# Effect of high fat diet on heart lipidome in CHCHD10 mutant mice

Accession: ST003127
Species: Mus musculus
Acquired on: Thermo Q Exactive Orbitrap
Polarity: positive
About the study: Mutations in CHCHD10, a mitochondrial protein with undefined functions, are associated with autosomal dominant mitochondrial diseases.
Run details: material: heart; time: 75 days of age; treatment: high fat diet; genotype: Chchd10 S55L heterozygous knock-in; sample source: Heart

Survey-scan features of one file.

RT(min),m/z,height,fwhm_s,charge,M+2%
15.50,575.503,1.8e7,13,1,9
15.50,764.543,1.2e7,12,1,12
15.50,769.499,7.9e6,13,1,14
15.54,719.569,9.1e6,14,1,12
15.56,531.407,1.1e7,22,1,6
15.65,794.568,7.6e6,18,1,14
15.73,764.521,3.7e7,13,1,12
15.73,786.503,7.2e6,12,1,-
15.75,755.556,2.6e7,15,-,-
15.75,858.599,2.0e7,13,1,17
15.79,756.554,4.6e7,14,1,11
15.83,854.565,1.4e7,9,1,19
15.85,790.538,8.4e6,12,1,12
15.87,744.552,1.5e7,12,1,12
15.89,844.525,1.2e7,28,1,-
15.93,828.549,5.9e7,27,1,18
15.96,806.632,1.9e7,16,-,-
15.98,806.647,3.1e7,16,1,15
15.98,806.670,1.2e7,15,-,-
16.02,806.568,4.9e9,14,1,15
16.04,570.547,2.9e7,13,1,9
16.04,759.587,1.7e7,12,1,-
16.04,742.562,6.3e6,10,1,-
16.12,770.568,1.0e7,15,1,-
16.16,832.583,4.5e8,13,1,15
16.16,740.521,3.9e7,12,1,-
16.16,928.590,1.8e7,12,1,19
16.16,651.534,1.4e7,10,1,12
16.16,911.561,6.6e6,10,1,-
16.19,854.565,1.3e7,13,1,15
16.25,772.527,2.9e7,12,1,14
16.35,706.537,1.0e8,13,1,11
16.35,725.556,4.6e7,9,1,11
16.43,703.574,1.1e9,12,1,10
16.43,858.599,3.3e7,12,1,18
16.46,858.525,1.7e7,9,1,17
16.48,836.542,4.2e8,11,1,16
16.50,738.646,2.3e8,11,1,12
16.50,732.553,1.2e8,23,1,12
16.50,651.534,1.0e7,11,1,12
16.50,737.640,8.6e6,11,-,-
16.56,804.550,2.7e7,9,1,-
16.60,782.569,4.3e9,13,1,14
16.67,808.521,6.3e6,13,1,-
16.69,627.534,3.7e8,11,1,11
16.69,887.563,1.9e8,11,1,17
16.69,729.590,1.5e8,14,1,12
16.69,909.545,9.0e6,16,1,-
16.71,808.583,1.9e9,13,1,15
16.71,904.589,4.0e8,11,1,16
16.75,820.583,7.9e6,14,1,28
16.77,764.522,7.3e8,10,1,13
16.77,930.605,1.4e7,13,1,-
16.79,623.503,1.1e7,10,1,10
16.79,653.549,9.2e6,11,1,14
16.81,834.599,9.2e7,15,1,17
16.81,786.503,7.1e6,10,1,-
16.85,748.527,1.0e7,10,-,-
16.85,649.518,7.1e6,9,1,-
16.85,812.517,6.1e6,7,1,-
16.87,790.537,5.5e8,10,1,14
16.92,790.573,6.0e8,11,1,14
16.94,758.569,4.6e9,13,1,12
16.94,780.551,2.2e7,20,1,-
17.02,812.543,1.1e8,13,1,15
17.02,880.590,3.7e7,10,1,15
17.04,603.534,4.7e7,11,1,12
17.04,863.564,2.2e7,10,1,18
17.04,749.533,2.0e7,13,1,-
17.06,577.519,9.3e7,13,1,10
17.06,816.588,7.6e7,13,1,-
17.08,784.584,2.3e9,13,1,14
17.08,820.583,5.9e7,11,1,16
17.08,766.558,4.8e7,11,1,12
17.10,838.558,3.5e7,13,1,15
17.13,816.553,8.4e6,10,1,17
17.23,705.590,8.6e7,10,1,11
17.23,796.582,1.2e7,12,1,13
17.25,762.504,7.8e6,9,1,-
17.27,834.599,1.1e8,22,1,-
17.29,792.589,6.1e8,10,1,13
17.29,740.522,2.7e8,10,1,12
17.33,818.604,1.3e8,11,1,14
17.33,788.545,3.5e7,11,1,-
17.33,860.616,9.2e6,25,1,-
17.33,830.567,8.3e6,15,1,-
17.34,808.584,1.1e9,11,1,28
17.36,720.553,2.1e7,11,1,11
17.38,766.538,5.0e8,10,1,14
17.40,625.519,7.8e6,10,1,-
17.42,753.613,3.8e8,10,1,12
17.44,752.607,2.2e7,11,-,-
17.46,629.550,5.7e7,12,1,10
17.46,717.590,5.5e7,12,1,11
17.46,906.606,5.4e7,10,1,17
17.46,792.554,2.6e7,15,1,14
17.46,889.579,2.5e7,12,1,18
17.48,766.573,6.2e8,12,1,14
17.50,746.569,3.8e7,13,1,-
17.57,796.584,1.7e8,10,1,14
17.57,804.588,6.2e6,13,1,-
17.61,716.522,1.7e8,10,1,11
17.61,822.599,2.9e7,11,1,13
17.65,770.509,1.7e7,14,1,15
17.67,748.527,1.2e9,10,1,13
17.67,743.606,1.6e7,10,1,12
17.67,607.508,7.4e6,10,1,-
17.67,747.601,7.0e6,10,-,-
17.69,778.537,2.5e7,10,1,-
17.71,838.558,6.1e7,13,1,16
17.73,742.538,2.1e8,10,1,12
17.75,814.558,2.2e7,13,1,12
17.77,774.543,5.2e8,10,1,14
17.80,768.590,2.6e8,9,1,13
17.80,796.526,1.3e7,8,1,16
17.82,794.605,2.9e8,9,1,14
17.82,742.574,1.3e8,9,1,13
17.82,798.600,1.7e7,11,1,13
17.82,804.589,1.3e7,8,1,-
17.84,772.585,1.6e8,10,1,10
17.88,810.600,4.3e8,13,1,15
17.88,820.622,2.0e7,10,1,16
17.88,860.616,1.8e7,13,1,-
17.92,932.623,1.7e7,9,1,19
17.94,834.600,5.4e9,14,1,16
17.94,655.566,1.2e7,10,1,-
17.96,766.538,1.2e8,11,1,-
17.96,906.606,1.4e7,10,1,-
17.98,629.549,1.8e7,10,1,10
17.98,889.581,8.1e6,10,1,-
17.98,536.165,7.8e6,13,1,35
18.00,856.581,3.1e7,18,1,-
18.03,711.566,8.2e7,10,1,10
18.03,550.628,8.9e6,10,1,-
18.05,792.553,9.5e7,10,1,13
18.07,872.554,6.3e6,20,1,21
18.09,768.549,1.8e7,20,1,11
18.11,792.589,1.2e8,9,1,-
18.11,744.589,5.9e7,9,1,11
18.13,746.509,9.3e6,9,1,-
18.15,770.604,2.6e7,9,1,10
18.15,754.537,2.4e7,9,1,-
18.17,724.527,3.1e8,9,1,12
18.17,756.550,1.5e7,9,1,-
18.17,822.599,1.1e7,9,1,23
18.17,818.604,1.0e7,16,1,-
18.17,862.631,6.0e6,15,1,17
18.19,772.525,7.6e6,9,1,-
18.21,734.569,1.8e9,9,1,12
18.21,840.574,4.3e7,10,1,15
18.23,750.543,2.8e8,10,1,13
18.23,798.600,1.3e7,9,1,15
18.26,782.566,2.3e7,10,1,-
18.28,760.584,3.5e9,10,1,13
18.28,731.606,4.9e8,9,1,12
18.28,513.537,7.2e7,9,1,7
18.28,776.558,3.5e7,10,1,-
18.30,531.547,3.9e7,9,1,8
18.36,734.610,6.2e6,8,-,-
18.38,810.600,6.3e9,14,1,15
18.38,832.581,2.5e7,10,1,-
18.45,836.615,8.0e8,11,1,15
18.45,730.539,6.8e6,10,1,-
18.49,700.527,3.5e7,10,1,-
18.49,768.554,2.5e7,11,1,-
18.51,792.553,2.3e9,10,1,14
18.51,757.622,2.0e8,9,1,13
18.51,752.559,3.6e7,9,1,16
18.51,651.534,3.1e7,10,1,13
18.51,762.543,1.9e7,9,1,17
18.51,818.568,1.0e7,11,1,-
18.51,783.638,9.1e6,9,1,-
18.53,814.534,1.4e7,10,1,-
18.55,778.574,1.7e7,8,1,-
18.57,790.558,3.2e7,11,1,-
18.57,726.543,2.2e7,9,1,11
18.63,818.605,4.1e7,13,1,-
18.65,794.604,3.3e7,26,1,-
18.66,786.600,7.5e9,14,1,14
18.66,605.549,9.1e6,13,-,-
18.70,786.740,7.1e6,7,1,-
18.72,848.616,2.0e7,13,1,18
18.76,750.543,1.0e8,9,1,-
18.76,808.581,3.8e7,15,1,-
18.76,824.555,7.1e6,15,1,-
18.82,776.558,2.7e7,10,1,-
18.82,824.615,1.1e7,10,1,-
18.82,682.539,6.1e6,8,1,-
18.84,718.538,5.6e7,10,1,11
18.86,862.631,1.0e8,9,1,18
18.88,790.532,1.9e7,16,1,-
18.89,796.620,8.6e7,11,1,13
18.91,768.554,2.8e9,10,1,13
18.91,820.620,6.2e7,11,1,28
18.91,627.534,4.6e7,11,1,14
18.91,869.672,7.6e6,11,1,19
18.93,836.615,1.2e9,11,1,16
18.93,738.544,7.4e6,10,1,-
18.95,794.569,1.6e8,11,1,14
18.95,733.621,2.8e7,10,1,11
